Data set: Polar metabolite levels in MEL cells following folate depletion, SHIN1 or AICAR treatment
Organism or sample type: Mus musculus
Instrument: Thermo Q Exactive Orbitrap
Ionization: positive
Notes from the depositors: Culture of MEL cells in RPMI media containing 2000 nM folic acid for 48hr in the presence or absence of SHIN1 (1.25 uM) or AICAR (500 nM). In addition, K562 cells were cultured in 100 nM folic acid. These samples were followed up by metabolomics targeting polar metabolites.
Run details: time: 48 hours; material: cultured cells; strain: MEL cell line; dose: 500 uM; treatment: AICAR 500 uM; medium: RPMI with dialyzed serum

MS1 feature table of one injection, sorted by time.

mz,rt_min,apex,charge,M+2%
323.082,3.54,3.1e5,-,-
279.159,3.54,3.0e5,-,-
220.093,3.54,2.9e5,-,-
524.141,3.54,2.8e5,-,-
134.053,3.54,2.5e5,-,-
446.109,3.54,2.5e5,-,-
379.140,3.54,3.1e5,-,-
365.113,3.56,1.5e6,-,-
421.163,3.56,1.3e6,1,-
113.103,3.56,1.2e6,-,-
317.050,3.56,1.1e6,-,-
315.130,3.56,1.1e6,1,-
120.068,3.56,9.0e5,-,-
170.064,3.56,7.9e5,-,-
319.084,3.56,6.2e5,-,-
217.118,3.56,5.4e5,-,-
525.138,3.56,5.2e5,-,-
364.116,3.56,4.9e5,-,-
579.202,3.56,3.9e5,-,-
420.114,3.56,3.2e5,-,-
380.100,3.56,2.4e5,-,-
420.166,3.57,3.8e5,-,-
353.125,3.58,1.8e6,-,-
128.090,3.58,8.6e5,-,-
271.045,3.58,7.4e5,-,-
387.151,3.58,6.5e5,1,-
414.105,3.58,5.5e5,-,-
359.076,3.58,4.5e5,-,-
512.159,3.58,3.5e5,-,-
186.040,3.58,3.2e5,-,-
361.057,3.58,2.6e5,-,-
165.014,3.58,2.5e5,-,-
371.126,3.59,6.6e5,-,-
113.039,3.61,1.6e6,-,-
429.148,3.61,7.3e5,1,-
455.195,3.61,6.8e5,-,-
564.120,3.61,4.8e5,-,-
109.076,3.61,4.7e5,-,-
222.061,3.61,4.3e5,-,-
298.108,3.61,3.5e5,-,-
377.163,3.61,3.3e5,-,-
458.094,3.61,2.9e5,-,-
397.114,3.61,2.9e5,-,-
511.163,3.61,2.7e5,-,-
297.108,3.61,2.6e5,-,-
318.082,3.61,1.6e6,-,-
299.105,3.63,1.6e6,1,-
113.079,3.63,8.4e5,-,-
317.098,3.63,5.2e5,-,-
188.092,3.63,4.4e5,-,-
327.100,3.63,3.8e5,-,-
378.084,3.63,3.0e5,-,-
231.061,3.63,3.0e5,-,-
314.146,3.63,3.0e5,-,-
300.055,3.63,3.0e5,-,-
272.106,3.63,2.8e5,-,-
205.035,3.66,5.5e5,-,-
382.098,3.66,3.2e5,-,-
191.049,3.68,4.1e5,-,-
306.145,3.68,3.5e5,-,-
476.104,3.68,3.1e5,-,-
358.075,3.68,2.4e5,-,-
305.142,3.70,9.4e5,-,-
126.055,3.70,9.1e5,-,-
82.053,3.70,7.6e5,-,-
233.121,3.70,6.0e5,-,-
199.035,3.70,3.6e5,-,-
211.089,3.70,2.9e5,-,-
113.078,3.73,2.0e6,-,-
113.079,3.73,1.6e6,-,-
232.155,3.73,1.4e6,-,-
157.078,3.73,7.6e5,-,-
119.126,3.73,6.3e5,-,-
216.020,3.73,6.1e5,-,-
91.717,3.73,6.0e5,-,-
160.107,3.73,5.9e5,-,-
242.064,3.73,5.7e5,-,-
377.146,3.73,3.5e5,-,-
96.058,3.73,3.3e5,-,-
304.145,3.73,3.0e5,-,-
235.238,3.73,2.9e5,-,-
301.056,3.73,2.7e5,-,-
459.125,3.73,2.4e5,1,-
347.061,3.75,1.8e6,-,-
152.071,3.75,1.0e6,-,-
299.135,3.75,5.3e5,-,-
139.068,3.75,4.3e5,-,-
332.146,3.75,3.4e5,-,-
172.024,3.75,3.2e5,-,-
219.074,3.75,2.9e5,-,-
257.094,3.77,4.6e5,-,-
258.060,3.77,2.4e5,-,-
260.124,3.78,1.3e6,-,-
267.050,3.80,1.9e6,-,-
262.092,3.80,1.6e6,1,-
319.114,3.80,1.4e6,1,-
99.055,3.80,1.2e6,-,-
113.082,3.80,1.1e6,-,-
369.043,3.80,5.7e5,1,-
211.072,3.80,4.6e5,-,-
